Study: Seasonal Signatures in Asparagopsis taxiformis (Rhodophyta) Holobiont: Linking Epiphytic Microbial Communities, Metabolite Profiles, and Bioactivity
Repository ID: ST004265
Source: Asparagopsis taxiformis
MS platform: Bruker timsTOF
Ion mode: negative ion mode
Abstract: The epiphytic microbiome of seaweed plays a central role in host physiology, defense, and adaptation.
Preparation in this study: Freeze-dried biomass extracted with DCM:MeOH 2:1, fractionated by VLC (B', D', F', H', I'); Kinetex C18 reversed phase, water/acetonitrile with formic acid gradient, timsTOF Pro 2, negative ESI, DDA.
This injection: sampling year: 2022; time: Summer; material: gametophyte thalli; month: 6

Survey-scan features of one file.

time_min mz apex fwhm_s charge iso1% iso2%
4.54 552.5977 1.9e3 29 - - -
4.54 758.4544 1.3e3 10 - - -
4.54 760.4531 1.1e3 9 - - -
4.56 286.7706 2.5e3 15 - - -
4.56 440.7283 2.4e3 8 - - -
4.56 514.6546 2.2e3 18 - - -
4.56 424.6891 2.1e3 18 - - -
4.56 293.7676 1.8e3 45 - - -
4.59 446.7528 5.1e3 29 - - -
4.59 512.6572 4.1e3 21 - - -
4.59 312.7728 2.6e3 51 - - -
4.59 336.7724 1.4e3 23 - - -
4.61 510.6637 5.0e3 13 - - -
4.61 448.7510 3.7e3 41 - - -
4.61 508.6701 3.0e3 15 - - -
4.61 506.6837 2.4e3 15 - - -
4.61 550.6584 1.5e3 20 - - -
4.61 188.9053 1.4e3 18 - - -
4.63 266.8294 2.2e3 37 - - -
4.63 295.7658 1.8e3 39 - - -
4.63 338.8330 1.3e3 7 - - -
4.66 270.8257 1.9e3 35 - - -
4.66 316.7952 1.9e3 10 - - -
4.66 482.7135 1.1e3 15 - - -
4.68 314.8164 4.2e3 16 - - -
4.68 316.8142 3.5e3 19 - - -
4.68 214.8940 1.6e3 10 - - -
4.70 302.8338 4.3e3 13 - - -
4.70 143.1077 2.7e3 6 - - -
4.70 368.7280 2.6e3 13 - - -
4.70 424.7530 1.7e3 20 - - -
4.70 450.7492 1.5e3 25 - - -
4.70 478.7183 1.4e3 14 - - -
4.72 366.7294 7.0e3 14 - - -
4.72 364.7315 6.5e3 16 - - -
4.72 306.8293 4.4e3 13 - - -
4.72 378.7470 4.3e3 16 - - -
4.72 362.7334 2.6e3 12 - - -
4.72 562.6663 1.5e3 11 - - -
4.72 428.7491 1.4e3 19 - - -
